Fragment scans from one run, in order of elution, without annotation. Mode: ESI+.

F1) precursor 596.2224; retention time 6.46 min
main peaks (>25%): 163.0735, 149.0581, 105.0322, 341.1003, 193.0843. other peaks (<25%): 164.0775, 369.1320, 399.1400, 194.0876, 221.1140, 342.1056, 106.0366, 150.0631, 593.8471, 297.2404, 222.1235, 175.1073, 227.1406, 265.1540, 464.2105, 107.0835, 251.1258, 369.6763, 578.3937, 186.1332, 223.1421, 296.1865, 303.2847, 446.2552, 226.0950, 227.1934, 227.2444, 151.0645, 162.1671, 263.2044, 269.1923.

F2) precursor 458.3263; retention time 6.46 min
main peaks (>25%): 315.1770, 441.3187. other peaks (<25%): 442.3232, 316.1818, 121.0644, 133.0837, 247.2072, 263.2295, 363.3084, 315.2310, 147.0809, 291.2325, 344.2281, 227.1277, 105.0707, 395.2134, 399.2313, 150.0959, 183.1157, 205.1201, 439.2606, 122.0680, 248.2043, 267.0437, 386.7379, 103.0507, 198.1053, 312.6594, 328.3368, 221.1513, 292.2281, 295.2164, 301.1349, 413.3328, 422.3262, 105.0320.

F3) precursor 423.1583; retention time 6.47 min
main peaks (>25%): 420.2750, 421.2837, 335.1841, 84.0915, 371.2079. other peaks (<25%): 131.0876, 99.0122, 289.2112, 133.1006, 267.2647, 288.1370, 385.2753, 421.3486, 149.0237, 171.1338, 234.2477, 241.1504, 339.2480, 123.1158, 282.3081, 283.1840, 293.2078, 407.3843, 141.8813, 183.9777, 240.2220, 261.1152, 301.1365, 336.2091, 342.2464, 420.3328, 177.1101, 405.2970.

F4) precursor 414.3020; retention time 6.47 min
main peaks (>25%): 271.1515. other peaks (<25%): 397.2915, 209.1126, 398.2971, 163.0762, 272.1569, 165.0895, 412.3498, 105.0299, 211.1317, 295.1924, 273.0158, 147.0774, 151.0400, 199.1504, 394.6879, 403.7528, 257.1627, 379.2868, 412.1736, 109.0980, 115.9565, 121.0689, 157.1006, 159.0754, 201.1616, 313.2468, 368.3205, 371.2184, 178.1193, 183.1008, 227.1263, 234.0895, 381.2175, 131.0625, 176.1164.

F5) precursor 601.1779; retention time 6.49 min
main peaks (>25%): 365.1329, 261.1044, 163.0737. other peaks (<25%): 221.1398, 233.0761, 105.0330, 150.0606, 164.0756, 149.0596, 503.3356, 366.1343, 193.0835, 165.0755, 599.4014, 598.4839, 599.3479, 594.4177, 297.2387, 371.1457, 401.1461, 432.2551, 583.4362, 594.9104, 158.0340, 417.3563, 269.2152, 319.0406, 199.1280, 423.3278, 433.6658, 210.1219, 272.2542, 413.3045, 431.3338, 547.3549, 596.3932.

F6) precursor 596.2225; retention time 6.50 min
main peaks (>25%): 163.0739, 149.0583, 341.1001, 105.0327, 193.0843. other peaks (<25%): 369.1323, 221.1151, 164.0776, 342.1001, 399.1409, 106.0327, 150.0623, 194.0884, 400.1440, 579.2161, 222.1136, 133.0846, 343.1542, 593.3273, 343.1140, 370.1405, 233.0898, 413.1578, 593.3742, 145.0652, 593.9991, 165.0832, 205.1429, 258.9672, 166.0844, 283.1740, 419.2756, 562.3924, 107.0403, 127.1478, 152.0656.

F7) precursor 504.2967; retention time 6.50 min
main peaks (>25%): 407.3334, 424.3607. other peaks (<25%): 408.3364, 485.3463, 133.0816, 239.1458, 486.3454, 409.3376, 291.2230, 426.3808, 502.3690, 355.6942, 335.7527, 425.3694, 163.0734, 406.2315, 425.4125, 284.1852, 367.2225, 117.0909, 407.2215, 113.0568, 165.0840, 243.1584, 254.9485, 415.2446, 462.1653, 502.3102, 161.0979, 319.2395, 362.2144, 419.2064, 99.0399, 155.0984, 169.1913, 177.1101.

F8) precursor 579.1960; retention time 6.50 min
main peaks (>25%): 149.0583, 163.0734, 105.0320, 193.0838, 150.0611. other peaks (<25%): 399.1413, 164.0747, 106.0361, 577.3578, 571.8961, 243.1583, 222.1169, 187.1083, 221.1206, 307.2586, 341.1056, 537.2572, 141.0654, 254.1396, 161.1206, 365.1490, 498.2148, 541.3387, 107.0732, 131.1081, 208.1237, 318.1889, 394.2259, 165.0738, 187.1436, 317.6926, 320.7617, 370.1313, 414.1497, 465.3764, 572.4039.

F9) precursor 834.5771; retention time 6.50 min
main peaks (>25%): 531.2618, 429.8898, 819.6016, 201.9604, 424.2528, 187.1491, 225.1543, 597.2841, 121.0991, 215.1838, 239.1785, 527.2718, 604.7853, 627.2911, 799.5226, 224.1024, 281.1368, 487.3095, 492.2507, 506.2436, 627.7792, 151.1232, 311.2198, 369.3133, 505.3359, 803.4739, 151.0743, 191.1053, 229.0342, 263.1915, 271.1465, 335.1810, 533.3060, 551.3624, 707.3547, 718.3373.

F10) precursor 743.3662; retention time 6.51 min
main peaks (>25%): 483.3683, 484.3678. other peaks (<25%): 485.3708, 729.5459, 125.0961, 313.2747, 97.0999, 740.4518, 400.2493, 730.5394, 107.0836, 723.4166, 711.4333, 111.0827, 311.1183, 95.0836, 415.2347, 448.1560, 464.2281, 609.3660, 726.5352, 98.1035, 329.1843, 482.4418, 401.2045, 486.0994, 687.4255, 267.2390, 299.2647, 705.4424, 228.1266, 399.2516, 440.1990, 460.2102, 513.5887, 554.2985.

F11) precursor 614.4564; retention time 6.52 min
main peaks (>25%): 597.4580, 415.2481, 612.4643, 598.4572, 133.0824, 178.0956, 221.1352, 119.0860. other peaks (<25%): 365.1341, 337.1074, 371.2202, 265.1648, 203.1405, 595.4500, 577.4048, 262.1317, 287.1830, 176.9962, 189.0443, 277.2073, 299.2613, 309.6962, 485.2275, 563.3489, 97.1007, 235.2013, 149.1331, 179.0600, 227.1203, 269.1697, 301.0904, 365.2481, 165.1276, 211.0857, 315.2842, 513.7645.

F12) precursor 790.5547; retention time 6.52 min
main peaks (>25%): 773.5435, 365.1366, 337.1036, 788.3823, 286.9968, 731.4684, 726.3928, 593.2633, 774.5674, 246.1376, 347.6971, 87.0432, 447.2642, 497.2615, 575.1951, 788.5707, 117.0898, 125.0960, 291.0740, 371.1881, 373.1442, 775.5383, 787.3819, 90.0458, 182.1057, 369.0538, 380.1433, 409.3332, 427.2232, 439.1860, 456.3568, 751.4117, 177.1073, 209.1290, 221.1358, 225.1246.

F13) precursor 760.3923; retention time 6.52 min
main peaks (>25%): 483.3644, 484.3674. other peaks (<25%): 744.3870, 432.2224, 758.4406, 541.3807, 485.3654, 194.1130, 757.3748, 120.9679, 419.2719, 109.0948, 197.1301, 234.9574, 282.1814, 462.1229, 157.0808, 345.1105, 484.7896, 521.5765, 139.1476, 295.1927, 549.3527, 145.0485, 157.0983, 462.1785, 548.2674, 566.4124, 758.8583, 125.0959, 221.1244, 245.0626, 365.1364, 519.2272, 555.7833, 631.2866.

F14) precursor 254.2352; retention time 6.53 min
main peaks (>25%): 219.2110, 237.2191, 163.0745, 137.1301, 142.1172, 121.1002, 149.1308. other peaks (<25%): 97.0997, 236.2277, 103.0731, 105.0307, 184.1668, 220.2123, 170.1490, 153.1242, 238.2233, 249.0973, 100.0758, 107.0844, 125.0917, 215.2006, 138.1364, 95.0849, 111.1129, 109.0975, 111.0786, 117.0898, 139.1172, 212.2380, 213.1533, 99.9861, 114.0930, 118.0923, 139.1380, 231.0866, 93.0705.

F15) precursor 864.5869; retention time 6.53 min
main peaks (>25%): 186.1037, 847.5910, 120.0927, 862.6190, 125.1339, 450.3307, 539.3568, 566.3323, 121.1014, 223.1306, 354.0356, 449.2723, 527.3913, 860.4921, 152.1148, 205.1518, 210.2634, 655.9147, 205.1062, 227.0709, 227.2327, 257.2495, 315.2880, 451.3142, 683.8599, 157.0809, 170.0098, 227.1249, 244.0399, 251.2325, 175.1418, 199.1003, 270.1886, 278.1451, 367.2039, 389.0644.

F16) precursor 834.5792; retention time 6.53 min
main peaks (>25%): 817.5963, 818.6098, 832.5786, 133.0802, 553.9432, 145.0989, 255.0854, 542.3715, 782.4863, 817.5157, 168.0840, 216.1389, 258.1875, 427.1530, 514.7792, 657.8154, 559.2152, 803.9710, 121.0949, 293.2150, 327.2035, 364.1738, 644.2205, 735.5936, 831.5188, 211.1118, 343.1501, 428.1536, 429.1447, 486.3277, 531.3893, 582.3892, 798.4279, 820.6357, 163.0723, 189.1264.

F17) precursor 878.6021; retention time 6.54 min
main peaks (>25%): 861.6138, 134.0867, 712.9984, 314.2263, 185.0907, 434.9882, 221.1485, 765.2857, 529.3335, 583.2628, 467.2532, 536.0974, 578.3276, 597.2925, 629.3154, 658.8254, 831.9285, 841.9825, 876.5226, 115.0592, 277.9229, 289.1420, 315.2915, 623.4836, 682.2543, 161.1309, 245.1344, 249.1193, 289.2353, 342.1734, 377.2187, 381.1172, 387.1609, 515.0680, 721.2988, 745.7441.

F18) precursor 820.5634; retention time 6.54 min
main peaks (>25%): 177.1115, 803.5793, 133.0840, 817.4835, 221.1353, 817.4359, 150.1376, 235.1008, 355.2262, 365.1246, 715.4904, 112.0867, 442.2665, 817.5811, 349.1966, 603.3545, 646.3669, 161.1294, 163.0750, 184.0643, 262.0707, 298.1962, 302.2992, 309.1998, 337.6831, 456.3459, 599.2787, 687.4103, 767.3276, 149.0603, 165.1277, 223.1068, 273.0786, 540.4240, 117.0866, 253.1805.

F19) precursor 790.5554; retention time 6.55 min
main peaks (>25%): 773.5568, 774.5706, 133.0850, 775.5699, 117.0912, 161.1181, 788.5756, 591.3669, 592.3530. other peaks (<25%): 105.0667, 313.1484, 327.2228, 175.0863, 191.1411, 257.1373, 316.2945, 451.3180, 718.4228, 755.5015, 310.0530, 335.1775, 415.2511, 452.2265, 481.3156, 535.4249, 617.3493, 131.0876, 175.1047, 263.2013, 340.8540, 673.3611, 699.4930, 787.4937, 141.0891, 237.1811, 269.1076.

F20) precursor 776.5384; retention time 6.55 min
main peaks (>25%): 759.5425, 760.5521, 773.5719, 774.5836, 301.2707, 221.1391, 117.0897, 481.3941. other peaks (<25%): 227.0198, 265.1609, 123.0806, 485.2886, 133.0832, 607.8992, 162.1469, 169.0001, 479.2982, 679.4729, 175.0896, 195.1197, 381.2992, 461.2341, 496.3528, 761.4697, 111.1183, 125.0925, 127.1501, 315.1958, 339.2519, 375.2400, 753.9696, 243.1243, 257.2553, 453.3773, 520.7684, 637.3652.

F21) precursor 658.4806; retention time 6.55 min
main peaks (>25%): 641.4814, 365.1308, 482.3859, 642.4766, 154.0858, 221.1402, 366.1358, 451.3062, 495.2815, 575.4619. other peaks (<25%): 163.0695, 639.4269, 656.5070, 257.1787, 128.0709, 215.0440, 225.1275, 363.2975, 109.1010, 244.1452, 505.3942, 133.0870, 185.1310, 239.1448, 264.0632, 295.2302, 387.2465, 433.3046, 639.5102, 105.0667, 161.0904, 215.1139, 267.2226, 356.2345, 404.3405, 560.8425.

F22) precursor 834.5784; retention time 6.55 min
main peaks (>25%): 427.1471, 428.1572, 799.4779, 123.1203, 832.5655, 127.1120, 277.1840, 366.8722, 818.5927, 170.1107, 817.5898, 819.5951, 133.0824, 266.1739, 420.2982, 177.0861, 254.1207, 261.1186, 338.1103, 411.7379, 513.0975, 773.5571, 184.0661, 310.0565, 365.1795, 401.2083, 466.2305, 531.2742, 588.8452, 774.5723, 817.3860. other peaks (<25%): 177.1139, 315.2821, 343.1593, 777.4493, 818.4805.

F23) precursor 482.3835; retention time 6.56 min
main peaks (>25%): 465.3776, 283.1742, 466.3763, 133.0850. other peaks (<25%): 480.3836, 177.1116, 315.2929, 468.3794, 127.1501, 463.3565, 369.1912, 433.3265, 195.1225, 205.0234, 221.1363, 342.2392, 362.7293, 208.1238, 217.1482, 283.2243, 141.1116, 145.0628, 215.1810, 326.1934, 337.1787, 459.2821, 467.8030, 107.0836, 124.0774, 195.0642, 265.1592, 273.1900, 449.3233, 113.1330, 199.1268, 223.1511.

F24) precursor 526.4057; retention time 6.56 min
main peaks (>25%): 509.4035, 133.0841, 507.3681, 245.1361, 327.2020. other peaks (<25%): 227.1258, 510.4078, 117.0887, 145.0987, 111.1141, 221.1340, 509.3386, 391.2513, 175.1081, 508.3664, 129.1147, 245.0999, 329.2094, 410.2628, 524.4178, 163.9773, 295.2131, 309.1924, 318.2139, 366.1352, 439.2441, 147.1029, 155.1017, 199.1223, 246.2310, 281.2503, 316.0541, 213.1008, 217.0779, 241.1845, 463.1490.

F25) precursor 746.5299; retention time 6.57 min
main peaks (>25%): 729.5331, 730.5355, 133.0831, 337.1007, 221.1361, 117.0889, 401.2584. other peaks (<25%): 309.1855, 135.1138, 161.1156, 239.1447, 365.1299, 201.1560, 641.4691, 737.4379, 276.1819, 250.1052, 333.3091, 347.1632, 515.1757, 580.4230, 367.1387, 375.2477, 413.2238, 483.3768, 741.4385, 139.1100, 151.0401, 277.2137, 294.0562, 447.9495, 543.3112, 634.4221, 731.6293, 107.0815, 113.0611.

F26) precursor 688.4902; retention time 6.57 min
main peaks (>25%): 671.4925, 672.4945. other peaks (<25%): 221.1356, 257.2475, 177.1093, 685.5053, 133.0860, 337.1030, 365.1287, 441.2738, 673.4974, 319.2218, 271.2593, 653.4874, 117.0881, 309.1872, 503.2999, 686.5176, 222.1443, 227.1066, 277.1820, 421.2688, 149.0553, 149.1281, 253.0411, 635.3639, 456.3496, 621.4441, 201.1588, 258.2479, 273.1111, 497.3366, 504.3027, 533.2969, 555.4456, 90.0627.

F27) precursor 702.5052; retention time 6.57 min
main peaks (>25%): 685.5084, 365.1372, 163.0726, 133.0854. other peaks (<25%): 105.0294, 337.1046, 117.0883, 177.1110, 686.5156, 699.4711, 343.1553, 503.2973, 700.5232, 345.2405, 261.1339, 145.0987, 409.3370, 414.2631, 106.0307, 149.0577, 271.2610, 417.2833, 487.3711, 131.0694, 134.0869, 141.0277, 334.2172, 338.1212, 525.3608, 327.0773, 375.1706, 586.3679, 633.4354, 683.5240, 687.5210, 143.1012.

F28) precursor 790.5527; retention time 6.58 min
main peaks (>25%): 773.5561, 774.5670, 485.3148, 775.5573, 166.1254, 259.0825, 451.2250, 120.0882, 125.0937, 642.9637. other peaks (<25%): 560.2964, 136.0435, 177.1072, 349.1627, 424.2734, 483.2715, 633.3510, 134.0681, 141.1599, 197.0044, 389.2130, 417.2549, 457.2504, 571.3674, 606.3461, 95.0816, 124.0353, 135.0783, 245.1527, 275.0300, 354.0726, 373.1747, 413.0016, 450.6761, 592.3674, 772.4625.

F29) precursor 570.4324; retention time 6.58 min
main peaks (>25%): 553.4283, 554.4327, 371.2264. other peaks (<25%): 133.0853, 177.1085, 221.1337, 472.2814, 555.4335, 261.1057, 372.2208, 509.3955, 347.1410, 414.9675, 183.2104, 143.0845, 101.0564, 337.1038, 224.1448, 254.1365, 353.2177, 253.1170, 134.0865, 149.0605, 193.1584, 213.1066, 271.1695, 316.1637, 480.7995, 538.8461, 107.0815, 161.1181, 169.0983, 271.2594, 277.1806, 325.2711, 377.2607.

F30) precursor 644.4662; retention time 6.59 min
main peaks (>25%): 627.4644, 177.1121, 133.0838, 365.1319, 628.4701. other peaks (<25%): 149.0590, 221.1370, 257.2464, 309.1902, 629.4677, 642.4860, 310.1862, 459.2762, 460.2824, 301.2730, 641.4861, 302.2744, 446.3644, 397.2452, 265.1563, 562.4073, 119.0839, 366.1330, 89.0592, 222.1455, 159.1257, 351.2502, 517.3624, 584.4523, 609.3906, 641.9312, 113.1352, 189.0907, 193.1005, 317.6964, 435.7595.

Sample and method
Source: Homo sapiens
MS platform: maXis
Material: skin swab
Study: Topobiographical molecular analysis of human skin
Accession: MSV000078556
